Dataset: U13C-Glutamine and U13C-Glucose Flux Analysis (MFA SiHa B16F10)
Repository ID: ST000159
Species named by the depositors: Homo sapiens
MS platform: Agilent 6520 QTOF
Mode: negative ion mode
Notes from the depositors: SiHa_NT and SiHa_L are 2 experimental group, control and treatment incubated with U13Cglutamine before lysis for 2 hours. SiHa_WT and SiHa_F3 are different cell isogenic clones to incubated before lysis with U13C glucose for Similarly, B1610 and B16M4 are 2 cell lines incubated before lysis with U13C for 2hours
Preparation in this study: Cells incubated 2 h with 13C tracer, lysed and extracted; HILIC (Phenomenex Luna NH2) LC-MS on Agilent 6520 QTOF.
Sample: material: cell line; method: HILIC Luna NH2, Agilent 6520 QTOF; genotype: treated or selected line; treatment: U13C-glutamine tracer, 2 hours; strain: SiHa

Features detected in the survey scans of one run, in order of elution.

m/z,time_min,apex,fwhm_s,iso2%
249.145,10.29,9.4e2,13,-
289.064,10.31,1.3e3,8,-
208.935,10.32,1.7e3,8,-
327.130,10.32,1.1e3,36,-
392.288,10.32,1.0e3,22,-
227.202,10.34,1.6e3,72,-
174.059,10.34,1.2e3,33,-
347.091,10.34,1.0e3,18,-
137.035,10.36,1.4e3,50,-
192.020,10.36,1.2e3,25,-
326.032,10.37,1.1e3,5,-
391.110,10.39,1.2e3,12,-
215.038,10.41,3.0e3,19,-
217.032,10.41,1.1e3,8,-
116.035,10.42,2.1e3,20,-
289.060,10.42,1.4e3,11,-
442.138,10.42,9.3e2,55,-
74.025,10.44,2.0e3,18,-
211.075,10.44,1.4e3,16,-
361.182,10.44,9.4e2,16,-
272.115,10.46,2.3e3,19,-
275.108,10.46,1.4e3,25,-
192.068,10.46,1.2e3,33,-
233.042,10.46,9.3e2,14,-
280.134,10.47,2.8e3,19,-
180.064,10.47,1.2e3,26,-
143.107,10.47,1.2e3,75,-
140.012,10.47,1.0e3,21,-
345.093,10.49,1.9e3,42,-
272.119,10.51,2.4e3,11,-
156.949,10.51,1.2e3,20,-
367.242,10.51,1.0e3,47,-
443.132,10.52,1.5e3,80,-
274.051,10.54,1.9e3,29,-
331.107,10.56,1.4e3,10,-
203.065,10.56,1.2e3,6,-
215.039,10.59,2.6e3,27,-
222.101,10.59,1.3e3,16,-
389.113,10.59,1.1e3,10,-
208.069,10.62,1.8e3,28,-
289.065,10.64,1.2e3,17,-
203.068,10.64,1.1e3,16,-
449.291,10.66,1.2e3,19,-
406.157,10.66,9.5e2,18,-
217.082,10.67,2.0e3,24,-
120.036,10.67,1.0e3,9,-
192.073,10.69,1.6e3,20,-
331.266,10.69,1.3e3,69,-
210.929,10.71,2.0e3,42,-
347.090,10.71,9.5e2,9,-
465.167,10.71,9.5e2,5,-
211.000,10.72,3.1e3,22,-
187.072,10.72,1.4e3,22,-
211.072,10.72,1.3e3,22,-
249.035,10.74,2.9e3,61,-
239.002,10.74,1.3e3,7,-
156.947,10.74,1.1e3,12,-
331.107,10.74,1.0e3,7,-
248.044,10.76,1.0e3,56,-
275.112,10.79,1.1e3,5,-
196.072,10.81,2.1e3,23,-
465.159,10.81,9.5e2,19,-
239.005,10.82,1.9e3,21,-
174.062,10.82,1.5e3,22,-
316.978,10.82,1.1e3,11,-
215.034,10.86,2.0e3,43,-
275.108,10.87,1.4e3,7,-
318.146,10.87,1.0e3,9,-
339.033,10.87,9.5e2,26,-
292.891,10.89,1.4e3,56,-
417.070,10.89,1.1e3,16,-
233.923,10.89,1.1e3,50,-
174.955,10.91,2.3e3,75,-
325.025,10.91,2.0e3,25,-
304.062,10.91,1.5e3,63,-
288.068,10.92,1.2e3,51,-
286.911,10.94,2.5e3,26,-
289.066,10.94,1.1e3,13,-
211.074,10.94,1.1e3,25,-
288.908,10.96,1.0e3,24,-
234.923,10.96,1.0e3,45,-
274.053,10.97,1.8e3,34,-
186.973,10.99,9.5e2,38,-
288.069,11.01,9.9e2,18,-
331.102,11.02,1.1e3,19,-
665.214,11.06,1.8e3,38,-
253.020,11.06,1.2e3,61,-
288.907,11.06,9.7e2,10,-
208.069,11.07,1.6e3,35,-
155.946,11.07,1.5e3,72,-
192.069,11.09,1.3e3,61,-
331.107,11.09,9.6e2,15,-
289.062,11.12,1.6e3,25,-
285.046,11.14,1.2e3,10,-
276.943,11.14,1.1e3,8,-
235.179,11.14,1.1e3,83,-
417.075,11.14,1.1e3,13,-
152.936,11.14,1.0e3,30,-
233.045,11.16,1.6e3,49,-
254.906,11.16,1.4e3,27,-
635.208,11.17,1.0e3,40,-
233.926,11.19,9.5e2,13,-
120.037,11.21,1.2e3,31,-
345.089,11.21,1.1e3,9,-
172.061,11.22,1.2e3,42,-
138.943,11.24,1.7e3,22,-
249.034,11.24,1.6e3,7,-
216.920,11.26,9.7e2,22,-
406.157,11.27,1.0e3,26,-
118.051,11.27,9.9e2,19,-
235.180,11.29,1.2e3,9,-
156.952,11.31,2.6e3,40,-
134.973,11.31,1.6e3,34,-
230.921,11.31,1.3e3,20,-
122.967,11.32,2.2e3,29,-
98.952,11.32,1.9e3,34,-
227.200,11.34,1.2e3,35,-
304.931,11.34,1.1e3,9,-
285.101,11.36,1.8e3,15,-
336.901,11.36,1.7e3,54,-
258.926,11.36,1.1e3,14,-
400.867,11.37,1.6e3,22,-
222.931,11.37,1.5e3,28,-
162.963,11.37,1.2e3,19,-
230.927,11.37,1.0e3,10,-
246.899,11.37,9.4e2,20,-
440.882,11.39,1.5e3,5,-
336.956,11.39,1.3e3,17,-
434.859,11.39,1.1e3,12,-
228.931,11.41,2.9e3,22,-
289.063,11.41,1.4e3,8,-
336.910,11.41,1.4e3,9,-
380.926,11.41,1.2e3,6,-
334.895,11.42,2.3e3,19,-
310.931,11.42,2.1e3,18,-
257.045,11.42,2.0e3,31,-
180.952,11.42,1.3e3,24,-
238.957,11.42,1.1e3,16,-
222.933,11.44,1.4e3,16,-
336.961,11.46,1.2e3,7,-
289.067,11.47,1.7e3,11,-
259.111,11.47,1.6e3,22,-
462.908,11.49,1.0e3,7,-
179.057,11.51,1.1e3,20,-
376.901,11.52,1.2e3,12,-
254.905,11.56,1.0e3,20,-
330.993,11.56,9.7e2,15,-
376.905,11.57,1.0e3,4,-
286.906,11.57,9.9e2,30,-
691.976,11.59,1.6e3,5,-
997.016,11.59,9.6e2,36,-
334.133,11.61,1.0e3,26,-
526.976,11.61,1.0e3,8,-
130.089,11.61,9.5e2,16,-
249.030,11.62,1.1e3,7,-
622.856,11.62,9.5e2,8,-
289.064,11.64,1.7e3,18,-
336.957,11.64,1.5e3,15,-
465.169,11.66,1.1e3,8,-
118.969,11.66,1.0e3,16,-
568.873,11.66,1.0e3,10,-
443.129,11.67,1.9e3,25,-
217.029,11.67,1.6e3,10,-
546.887,11.67,1.1e3,6,-
346.018,11.69,1.9e3,64,-
179.054,11.69,9.6e2,24,-
165.040,11.71,3.1e3,41,-
635.212,11.71,9.4e2,18,-
442.132,11.72,1.4e3,14,-
544.904,11.72,1.3e3,10,-
464.907,11.76,1.1e3,24,-
336.961,11.77,1.7e3,10,-
468.939,11.77,1.5e3,37,-
412.996,11.77,1.1e3,40,-
208.070,11.77,1.0e3,50,-
127.001,11.79,2.8e3,62,-
442.135,11.79,1.4e3,59,-
171.137,11.79,1.0e3,7,-
173.959,11.81,1.6e3,6,-
406.159,11.81,1.5e3,50,-
575.992,11.81,1.2e3,31,-
626.908,11.81,1.1e3,12,-
792.890,11.81,1.0e3,26,-
568.884,11.81,9.9e2,11,-
120.038,11.81,9.9e2,15,-
522.939,11.82,2.8e3,35,-
544.915,11.82,1.7e3,54,-
604.920,11.82,1.5e3,21,-
418.911,11.82,1.4e3,29,-
552.029,11.82,9.3e2,11,-
225.098,11.84,2.0e3,33,-
396.963,11.84,1.1e3,8,-
526.976,11.86,1.6e3,32,-
418.958,11.86,1.0e3,33,-
446.953,11.86,9.9e2,30,-
306.026,11.87,2.7e3,45,-
465.173,11.87,1.4e3,25,-
738.990,11.87,1.2e3,20,-
179.056,11.87,1.0e3,6,-
599.229,11.87,9.6e2,44,-
